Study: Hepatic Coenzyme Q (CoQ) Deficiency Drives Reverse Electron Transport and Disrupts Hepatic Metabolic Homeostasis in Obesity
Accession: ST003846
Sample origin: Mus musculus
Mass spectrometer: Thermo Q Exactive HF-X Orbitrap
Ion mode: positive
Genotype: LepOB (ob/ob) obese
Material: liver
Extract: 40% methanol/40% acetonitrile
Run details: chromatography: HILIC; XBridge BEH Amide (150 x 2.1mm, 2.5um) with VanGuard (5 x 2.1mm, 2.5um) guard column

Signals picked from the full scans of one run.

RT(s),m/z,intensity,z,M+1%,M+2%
408,148.097,4.4e4,-,-,-
408,159.077,2.8e4,-,-,-
408,346.994,2.5e4,-,-,-
408,136.062,2.3e4,-,-,-
408,276.039,2.2e4,-,-,-
408,157.084,2.1e4,-,-,-
408,216.123,2.0e4,-,-,-
408,329.005,1.4e4,-,-,-
408,276.196,1.3e4,-,-,-
410,241.029,1.4e5,-,-,-
410,245.107,1.2e5,1,12,-
410,263.011,6.5e4,-,-,-
410,219.048,6.4e4,-,-,-
410,157.061,4.2e4,-,-,-
410,263.074,3.4e4,-,-,-
410,204.123,3.1e4,-,-,-
410,187.058,2.9e4,-,-,-
410,384.120,2.8e4,-,-,-
410,189.073,2.8e4,-,-,-
410,275.005,2.4e4,-,-,-
410,296.987,2.0e4,-,-,-
410,281.090,1.8e4,-,-,-
410,429.240,1.5e4,-,-,-
410,165.102,1.5e4,-,-,-
410,394.301,1.5e4,-,-,-
410,125.016,1.4e4,-,-,-
410,330.098,1.4e4,-,-,-
411,174.087,5.2e4,-,-,-
411,265.116,5.0e4,-,-,-
411,252.054,2.1e4,-,-,-
411,184.090,2.0e4,-,-,-
411,289.071,1.9e4,-,-,-
411,263.056,1.8e4,-,-,-
412,310.057,1.5e5,-,-,-
412,126.022,1.3e5,-,-,-
412,381.079,1.2e5,-,-,-
412,270.064,1.0e5,-,-,-
412,359.124,9.3e4,1,14,-
412,332.039,9.2e4,-,-,-
412,360.150,6.2e4,-,-,-
412,281.049,3.6e4,-,-,-
412,430.162,3.6e4,-,-,-
412,386.124,3.2e4,-,-,-
412,325.113,3.0e4,-,-,-
412,354.021,2.8e4,-,-,-
412,282.099,2.8e4,-,-,-
412,168.033,2.8e4,-,-,-
412,267.089,2.2e4,-,-,-
412,224.095,1.9e4,-,-,-
412,178.036,1.6e4,-,-,-
412,287.092,1.5e4,-,-,-
412,501.199,1.4e4,-,-,-
412,316.188,1.4e4,-,-,-
414,239.001,4.6e4,-,-,-
414,375.098,2.9e4,-,-,-
414,229.050,2.4e4,-,-,-
414,231.066,2.1e4,-,-,-
414,261.076,1.6e4,-,-,-
414,255.157,1.4e4,-,-,-
414,156.102,1.4e4,-,-,-
414,402.098,1.4e4,-,-,-
415,406.132,1.6e5,1,15,-
415,120.004,7.9e4,-,-,-
415,413.266,4.3e4,-,-,-
415,235.982,3.4e4,-,-,-
415,203.053,3.2e4,-,-,-
415,113.071,3.0e4,-,-,-
415,277.992,2.7e4,-,-,-
415,191.980,2.5e4,-,-,-
415,174.008,2.4e4,-,-,-
415,225.968,1.9e4,-,-,-
415,219.951,1.9e4,-,-,-
415,195.073,1.6e4,-,-,-
415,138.055,1.5e4,-,-,-
416,276.155,1.3e5,-,-,-
416,229.155,7.7e4,-,-,-
416,265.960,4.6e4,-,-,-
416,422.106,4.5e4,-,-,-
416,159.996,4.1e4,-,-,-
416,144.951,3.8e4,-,-,-
416,259.943,3.6e4,-,-,-
416,195.989,3.5e4,-,-,-
416,331.932,3.2e4,-,-,-
416,381.298,2.7e4,-,-,-
416,351.099,2.5e4,-,-,-
416,193.972,2.4e4,-,-,-
416,301.954,2.2e4,-,-,-
416,144.063,2.1e4,-,-,-
416,146.948,1.8e4,-,-,-
416,202.006,1.5e4,-,-,-
416,365.907,1.5e4,-,-,-
416,211.181,1.4e4,-,-,-
418,212.897,9.5e4,-,-,-
418,106.087,3.5e4,-,-,-
418,261.110,2.4e4,-,-,-
418,293.102,1.4e4,-,-,-
419,316.175,4.5e4,-,-,-
419,169.059,4.2e4,-,-,-
419,194.079,2.9e4,-,-,-
419,325.915,2.1e4,-,-,-
419,145.097,1.9e4,-,-,-
419,88.040,1.7e4,-,-,-
420,210.899,1.1e5,-,-,-
420,86.061,9.4e4,-,-,-
420,258.110,8.3e4,-,-,-
420,74.061,7.4e4,-,-,-
420,164.030,5.5e4,-,-,-
420,214.895,2.2e4,-,-,-
421,128.071,2.4e4,-,-,-
421,297.112,2.0e4,-,-,-
421,372.319,1.9e4,-,-,-
423,220.106,1.6e5,-,-,-
423,299.057,1.4e5,-,-,-
423,236.080,6.9e4,-,-,-
423,123.092,3.2e4,-,-,-
424,129.052,4.6e4,-,-,-
424,302.160,3.0e4,-,-,-
424,142.086,2.0e4,-,-,-
424,221.138,1.4e4,-,-,-
424,346.233,1.4e4,-,-,-
424,153.101,1.4e4,-,-,-
425,162.087,3.7e4,-,-,-
425,308.886,1.8e4,-,-,-
425,174.113,1.8e4,-,-,-
425,316.921,1.6e4,-,-,-
425,164.092,1.6e4,-,-,-
425,314.160,1.4e4,-,-,-
427,134.081,1.2e5,-,-,-
427,274.910,6.9e4,-,-,-
427,393.297,4.8e4,-,-,-
427,231.170,4.4e4,-,-,-
427,335.125,4.1e4,-,-,-
427,98.061,2.0e4,-,-,-
427,334.865,1.9e4,-,-,-
427,171.113,1.4e4,-,-,-
428,116.071,6.7e4,-,-,-
428,268.893,5.8e4,-,-,-
428,350.896,2.9e4,-,-,-
428,374.858,2.0e4,-,-,-
428,368.946,1.6e4,-,-,-
428,402.882,1.4e4,-,-,-
429,276.940,8.9e4,-,-,-
429,173.129,4.5e4,-,-,-
429,241.155,3.0e4,-,-,-
429,189.123,2.4e4,-,-,-
431,147.114,3.9e4,-,-,-
431,318.191,3.4e4,-,-,-
432,130.022,8.5e4,-,-,-
432,147.043,7.7e4,-,-,-
432,132.102,6.7e4,-,-,-
432,145.061,3.7e4,-,-,-
432,144.950,3.6e4,-,-,-
432,409.080,2.4e4,-,-,-
432,298.187,1.8e4,-,-,-
434,102.056,1.2e5,-,-,-
434,131.047,1.0e5,-,-,-
434,170.056,6.4e4,-,-,-
434,443.117,5.1e4,-,-,-
434,161.985,2.5e4,-,-,-
434,483.179,2.4e4,-,-,-
434,112.087,2.4e4,-,-,-
434,196.885,2.0e4,-,-,-
434,234.912,1.9e4,-,-,-
435,207.014,1.4e5,-,-,-
435,353.074,1.3e5,1,14,-
435,331.092,1.3e5,-,-,-
435,695.194,1.3e5,1,19,-
435,440.109,1.3e5,-,-,-
435,524.134,1.2e5,-,-,-
435,689.177,1.2e5,1,21,-
435,499.144,9.9e4,-,-,-
435,267.026,9.8e4,-,-,-
435,245.045,8.0e4,-,-,-
435,505.161,7.9e4,-,-,-
435,477.162,7.1e4,-,-,-
435,608.160,6.9e4,2,48,-
435,268.011,6.4e4,-,-,-
435,324.846,6.3e4,-,-,-
435,605.151,6.0e4,-,-,-
435,692.185,4.9e4,-,-,-
435,437.100,4.8e4,-,-,-
435,376.041,4.2e4,-,-,-
435,544.093,3.4e4,-,-,-
435,164.991,3.3e4,-,-,-
435,513.144,3.1e4,-,-,-
435,203.034,3.0e4,-,-,-
435,527.644,3.0e4,-,-,-
435,326.844,3.0e4,-,-,-
435,250.025,2.7e4,-,-,-
435,289.994,2.5e4,-,-,-
435,387.099,2.0e4,-,-,-
435,206.118,2.0e4,-,-,-
435,158.165,2.0e4,-,-,-
435,263.017,2.0e4,-,-,-
435,80.050,2.0e4,-,-,-
435,205.130,1.9e4,-,-,-
435,189.997,1.7e4,-,-,-
435,501.199,1.6e4,-,-,-
435,187.004,1.4e4,-,-,-
435,262.192,1.4e4,-,-,-
436,208.998,1.1e5,-,-,-
436,185.024,6.6e4,-,-,-
436,225.016,5.6e4,-,-,-
436,168.006,5.0e4,-,-,-
436,210.997,4.6e4,-,-,-
436,147.978,4.5e4,-,-,-
436,354.060,4.1e4,-,-,-
436,285.179,3.8e4,-,-,-
436,85.029,3.5e4,-,-,-
436,375.065,3.5e4,-,-,-
436,222.893,3.4e4,-,-,-
436,440.610,3.2e4,-,-,-
436,207.057,2.4e4,-,-,-
436,171.993,2.3e4,-,-,-
436,543.117,2.3e4,-,-,-
436,252.123,2.1e4,-,-,-
436,213.153,1.8e4,-,-,-
436,124.037,1.7e4,-,-,-
436,171.076,1.4e4,-,-,-
437,176.128,1.1e5,-,-,-
437,147.109,9.9e4,-,-,-
437,192.888,6.1e4,-,-,-
437,611.168,5.5e4,-,-,-
437,203.139,4.5e4,-,-,-
437,130.132,2.3e4,-,-,-
437,267.089,2.1e4,-,-,-
437,147.013,2.1e4,-,-,-
437,112.040,1.9e4,-,-,-
437,147.175,1.8e4,-,-,-
437,147.104,1.6e4,-,-,-
437,267.134,1.5e4,-,-,-
439,133.960,1.4e5,-,-,-
439,145.979,8.9e4,-,-,-
439,162.993,7.2e4,-,-,-
439,187.031,5.5e4,-,-,-
439,220.895,3.7e4,-,-,-
439,189.010,3.2e4,-,-,-
439,130.105,2.5e4,-,-,-
439,147.142,2.1e4,-,-,-
439,451.099,2.0e4,-,-,-
439,345.002,2.0e4,-,-,-
439,156.138,1.8e4,-,-,-
439,195.172,1.8e4,-,-,-
439,102.075,1.7e4,-,-,-
439,397.038,1.6e4,-,-,-
439,459.039,1.5e4,-,-,-
439,257.073,1.5e4,-,-,-
440,194.886,6.3e4,-,-,-
440,381.073,6.1e4,-,-,-
440,375.056,4.0e4,-,-,-
440,365.105,3.4e4,-,-,-
440,246.998,2.8e4,-,-,-
440,204.058,2.4e4,-,-,-
440,349.030,2.3e4,-,-,-
440,435.077,1.9e4,-,-,-
440,172.133,1.9e4,-,-,-
441,213.022,1.7e5,-,-,-
441,465.056,2.2e4,-,-,-
441,328.139,1.6e4,-,-,-
441,113.060,1.5e4,-,-,-
443,253.015,7.8e4,-,-,-
443,322.848,4.8e4,-,-,-
443,267.885,3.3e4,-,-,-
443,290.988,2.1e4,-,-,-
444,273.043,3.2e4,-,-,-
444,101.060,3.1e4,-,-,-
444,312.970,1.9e4,-,-,-
444,352.962,1.7e4,-,-,-
444,297.005,1.7e4,-,-,-
444,295.026,1.4e4,-,-,-
445,278.938,2.4e4,-,-,-
445,302.160,2.3e4,-,-,-
445,470.126,2.1e4,-,-,-
445,316.176,1.6e4,-,-,-
445,219.186,1.5e4,-,-,-
445,175.108,1.5e4,-,-,-
445,172.988,1.5e4,-,-,-
447,198.974,8.6e4,-,-,-
447,705.247,3.9e4,-,-,-
447,258.339,3.3e4,-,-,-
447,243.134,1.8e4,-,-,-
447,142.006,1.4e4,-,-,-
448,356.078,1.4e5,-,-,-
448,302.074,1.3e5,-,-,-
448,125.000,1.0e5,-,-,-
448,316.163,8.2e4,-,-,-
448,378.060,6.9e4,-,-,-
448,320.032,5.9e4,-,-,-
448,336.050,5.2e4,-,-,-
448,360.124,4.9e4,-,-,-
448,86.097,4.1e4,-,-,-
448,240.181,3.8e4,-,-,-
448,342.113,3.3e4,-,-,-
448,442.126,2.9e4,-,-,-
448,408.038,2.7e4,-,-,-
448,616.227,2.5e4,-,-,-
448,253.239,2.2e4,-,-,-
448,105.104,2.0e4,-,-,-
448,365.157,2.0e4,-,-,-
448,657.219,2.0e4,-,-,-
448,241.156,1.9e4,-,-,-
448,196.154,1.6e4,-,-,-
448,520.333,1.5e4,-,-,-
448,236.128,1.5e4,-,-,-
449,362.095,1.3e5,-,-,-
449,281.089,4.7e4,-,-,-
449,324.056,3.4e4,-,-,-
449,300.126,3.4e4,-,-,-
449,342.067,3.0e4,-,-,-
449,273.167,2.1e4,-,-,-
449,98.985,2.1e4,-,-,-
449,251.185,2.1e4,-,-,-
449,284.206,1.9e4,-,-,-
449,159.113,1.9e4,-,-,-
449,196.181,1.7e4,-,-,-
449,125.016,1.6e4,-,-,-
449,327.008,1.6e4,-,-,-
449,153.101,1.5e4,-,-,-
449,172.170,1.5e4,-,-,-
449,90.056,1.5e4,-,-,-
451,247.129,1.4e5,1,11,-
451,280.008,3.4e4,-,-,-
451,400.117,3.3e4,-,-,-
451,407.117,2.6e4,-,-,-
451,269.111,2.1e4,-,-,-
451,384.077,2.0e4,-,-,-
451,190.119,1.9e4,-,-,-
451,233.201,1.4e4,-,-,-
451,399.347,1.4e4,-,-,-
452,274.941,1.1e5,-,-,-
452,145.015,1.9e4,-,-,-
453,150.014,6.8e4,-,-,-
453,392.288,2.6e4,-,-,-
453,252.993,2.5e4,-,-,-
453,296.957,2.3e4,-,-,-
453,343.004,2.3e4,-,-,-
453,204.018,1.7e4,-,-,-
453,181.008,1.6e4,-,-,-
453,205.971,1.5e4,-,-,-
453,146.948,1.4e4,-,-,-
455,233.150,3.6e4,-,-,-
455,274.975,2.9e4,-,-,-
455,88.040,2.3e4,-,-,-
455,226.000,1.5e4,-,-,-
455,255.157,1.5e4,-,-,-
458,154.134,5.2e4,-,-,-
458,220.106,4.7e4,-,-,-
458,211.181,1.6e4,-,-,-
459,288.144,2.1e4,-,-,-
459,229.034,1.7e4,-,-,-
459,278.908,1.6e4,-,-,-
459,316.921,1.4e4,-,-,-
460,318.900,2.5e4,-,-,-
460,340.882,2.1e4,-,-,-
460,250.949,1.9e4,-,-,-
460,374.858,1.7e4,-,-,-
460,226.988,1.7e4,-,-,-
460,308.886,1.5e4,-,-,-
460,278.105,1.5e4,-,-,-
460,344.985,1.4e4,-,-,-
462,304.139,5.8e4,-,-,-
462,250.892,1.7e4,-,-,-
463,130.086,1.3e5,-,-,-
463,133.080,1.4e4,-,-,-
465,120.066,6.5e4,-,-,-
465,407.111,4.1e4,-,-,-
465,136.062,4.0e4,-,-,-
465,304.939,2.4e4,-,-,-
465,144.951,2.1e4,-,-,-
465,189.087,2.0e4,-,-,-
465,283.084,2.0e4,-,-,-
465,315.087,1.8e4,-,-,-
465,173.021,1.7e4,-,-,-
465,168.150,1.6e4,-,-,-
465,259.061,1.4e4,-,-,-
466,359.124,1.4e5,-,-,-
466,195.003,7.2e4,-,-,-
466,290.160,7.1e4,-,-,-
466,430.162,5.9e4,-,-,-
466,220.956,5.9e4,-,-,-
466,386.125,5.5e4,-,-,-
466,176.993,4.9e4,-,-,-
466,381.079,4.9e4,-,-,-
466,254.010,4.1e4,-,-,-
466,275.992,3.9e4,-,-,-
466,453.101,3.6e4,-,-,-
466,475.083,3.5e4,-,-,-
466,254.019,3.1e4,-,-,-
466,342.030,2.7e4,-,-,-
466,336.013,2.7e4,-,-,-
466,282.009,2.5e4,-,-,-
466,276.001,2.3e4,-,-,-
466,501.199,2.0e4,-,-,-
466,164.930,2.0e4,-,-,-
466,457.161,1.9e4,-,-,-
466,186.087,1.8e4,-,-,-
466,98.985,1.7e4,-,-,-
466,295.037,1.7e4,-,-,-
466,334.137,1.6e4,-,-,-
466,133.076,1.5e4,-,-,-
